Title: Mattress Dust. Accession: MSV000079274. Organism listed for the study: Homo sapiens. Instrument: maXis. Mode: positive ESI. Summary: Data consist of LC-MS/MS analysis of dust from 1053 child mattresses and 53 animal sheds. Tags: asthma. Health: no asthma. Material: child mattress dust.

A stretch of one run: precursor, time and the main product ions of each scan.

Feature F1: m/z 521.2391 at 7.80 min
strong (>30%): 184.073 341.264 423.271
medium (5-30%): 104.106 342.268 395.277 424.274 441.280
weak (<5%): 185.076 425.275 504.339

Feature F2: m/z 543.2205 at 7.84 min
strong (>30%): 143.034 145.050 225.006
medium (5-30%): 99.006 99.045 146.052 177.110 195.123 206.997 226.014 227.003 499.233 500.238 541.371

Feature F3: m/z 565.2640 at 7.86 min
strong (>30%): 385.291 467.297 468.299
medium (5-30%): 386.292 439.298 469.299 485.305 486.310
weak (<5%): 299.110 341.273

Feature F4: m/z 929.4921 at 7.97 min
strong (>30%): 385.293
medium (5-30%): 386.297 487.230 488.234
weak (<5%): 387.301 465.246

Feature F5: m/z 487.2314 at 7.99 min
strong (>30%): 487.231
medium (5-30%): 133.086 142.938 177.113 239.148 367.286 383.161 401.164 407.276 407.338 419.178 437.188

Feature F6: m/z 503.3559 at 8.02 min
strong (>30%): 503.355
medium (5-30%): 133.087 134.089 195.125 239.148 407.338 408.341 414.387
weak (<5%): 169.194 177.111 257.249

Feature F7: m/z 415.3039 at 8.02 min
strong (>30%): 415.304
medium (5-30%): 136.922 297.279 298.284
weak (<5%): 172.944

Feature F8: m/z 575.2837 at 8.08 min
strong (>30%): 575.284
medium (5-30%): 455.332
weak (<5%): 142.939 239.087 456.339 471.330 495.325 496.329

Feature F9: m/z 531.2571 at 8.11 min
strong (>30%): 531.256
medium (5-30%): 142.939 411.308 451.298
weak (<5%): 133.088 177.113 213.223 412.315

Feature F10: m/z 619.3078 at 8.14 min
strong (>30%): 619.309
medium (5-30%): 499.354
weak (<5%): 133.086 500.365 539.353

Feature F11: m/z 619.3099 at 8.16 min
strong (>30%): 619.309
medium (5-30%): 499.358
weak (<5%): 133.084 177.114 500.362 539.359 617.396

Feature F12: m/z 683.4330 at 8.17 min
strong (>30%): 683.434
weak (<5%): 133.090

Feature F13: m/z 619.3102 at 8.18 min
strong (>30%): 619.310
medium (5-30%): 499.361
weak (<5%): 121.068 133.089 239.089 247.212 500.365 539.351

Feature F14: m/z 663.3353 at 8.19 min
strong (>30%): 663.335
weak (<5%): 339.156 371.162 543.383

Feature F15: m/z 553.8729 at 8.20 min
strong (>30%): 473.344 474.348 551.355
medium (5-30%): 552.357
weak (<5%): 133.085 475.351

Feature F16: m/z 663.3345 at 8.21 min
strong (>30%): 663.335
medium (5-30%): 543.383
weak (<5%): 339.160 544.390 561.396 562.393 563.403 583.378

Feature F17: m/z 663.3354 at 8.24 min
strong (>30%): 663.335
medium (5-30%): 543.384
weak (<5%): 133.084 177.108 239.085 544.390 561.395 562.401 563.403 583.382

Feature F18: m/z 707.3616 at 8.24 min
strong (>30%): 707.359
weak (<5%): 587.412 588.417 605.423 606.426 607.426

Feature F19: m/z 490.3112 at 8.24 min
strong (>30%): 490.311
medium (5-30%): 133.089 144.077 481.266 487.808

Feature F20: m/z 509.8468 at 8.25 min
strong (>30%): 507.329 508.330
medium (5-30%): 144.077 177.116
weak (<5%): 133.086 166.090 333.189 381.186

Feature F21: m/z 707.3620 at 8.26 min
strong (>30%): 707.361
weak (<5%): 133.084 587.413 588.410 605.419 606.425 607.429

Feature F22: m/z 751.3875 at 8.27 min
strong (>30%): 751.387
medium (5-30%): 649.446 651.455
weak (<5%): 449.371 631.438 650.448

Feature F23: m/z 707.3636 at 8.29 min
strong (>30%): 707.361
weak (<5%): 177.114 587.412 605.426 606.430 607.431

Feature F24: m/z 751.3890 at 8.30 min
strong (>30%): 751.388
weak (<5%): 631.437 649.448 650.451 651.456 652.463

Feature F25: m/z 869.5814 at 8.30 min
strong (>30%): 869.579
weak (<5%): 133.086

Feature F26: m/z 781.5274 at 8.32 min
strong (>30%): 781.527
weak (<5%): 177.111 184.074 311.297 430.389

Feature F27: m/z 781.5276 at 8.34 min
strong (>30%): 781.527
weak (<5%): 184.073 311.294 430.386

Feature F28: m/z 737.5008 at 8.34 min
strong (>30%): 737.501

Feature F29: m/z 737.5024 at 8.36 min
strong (>30%): 737.501
weak (<5%): 737.687

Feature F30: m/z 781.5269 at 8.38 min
strong (>30%): 781.528
medium (5-30%): 184.073
weak (<5%): 430.387 693.474

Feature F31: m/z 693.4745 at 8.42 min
strong (>30%): 693.475

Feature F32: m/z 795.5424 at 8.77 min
strong (>30%): 795.543
medium (5-30%): 425.212
weak (<5%): 426.215

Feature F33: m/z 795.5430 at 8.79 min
strong (>30%): 795.542
medium (5-30%): 425.211

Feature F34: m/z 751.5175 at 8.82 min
strong (>30%): 751.516

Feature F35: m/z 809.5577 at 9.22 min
strong (>30%): 809.560
weak (<5%): 177.108

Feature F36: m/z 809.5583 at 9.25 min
strong (>30%): 809.558
weak (<5%): 471.234

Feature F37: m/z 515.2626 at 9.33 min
strong (>30%): 515.262
medium (5-30%): 142.939
weak (<5%): 133.086 347.257 395.315 411.310 435.304 436.304

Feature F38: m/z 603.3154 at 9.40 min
strong (>30%): 603.315
medium (5-30%): 483.365
weak (<5%): 239.085 265.109 484.372 499.354 523.360

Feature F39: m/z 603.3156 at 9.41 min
strong (>30%): 603.316
medium (5-30%): 483.365
weak (<5%): 142.941 484.369 523.355

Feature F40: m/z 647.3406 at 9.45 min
strong (>30%): 647.341
weak (<5%): 133.088 239.083 527.391 528.390 567.382

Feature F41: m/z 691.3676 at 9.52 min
strong (>30%): 691.367
weak (<5%): 133.085 285.281 571.415 590.430

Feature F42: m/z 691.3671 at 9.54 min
strong (>30%): 691.367
weak (<5%): 571.419 572.422 688.464 689.469

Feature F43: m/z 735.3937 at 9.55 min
strong (>30%): 735.391
medium (5-30%): 379.283
weak (<5%): 369.297 370.300 380.290 615.442 634.460

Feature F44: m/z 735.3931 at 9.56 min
strong (>30%): 735.393
medium (5-30%): 379.277
weak (<5%): 369.299 615.441

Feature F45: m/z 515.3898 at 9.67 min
strong (>30%): 515.392

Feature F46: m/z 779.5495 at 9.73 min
strong (>30%): 779.549
medium (5-30%): 184.074

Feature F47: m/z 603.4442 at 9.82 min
strong (>30%): 603.445
weak (<5%): 601.390

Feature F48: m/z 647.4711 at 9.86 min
strong (>30%): 647.471

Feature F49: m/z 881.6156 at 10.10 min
strong (>30%): 881.617

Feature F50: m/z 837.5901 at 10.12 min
strong (>30%): 837.591
weak (<5%): 133.084

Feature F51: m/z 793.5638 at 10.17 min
strong (>30%): 793.563
weak (<5%): 411.215
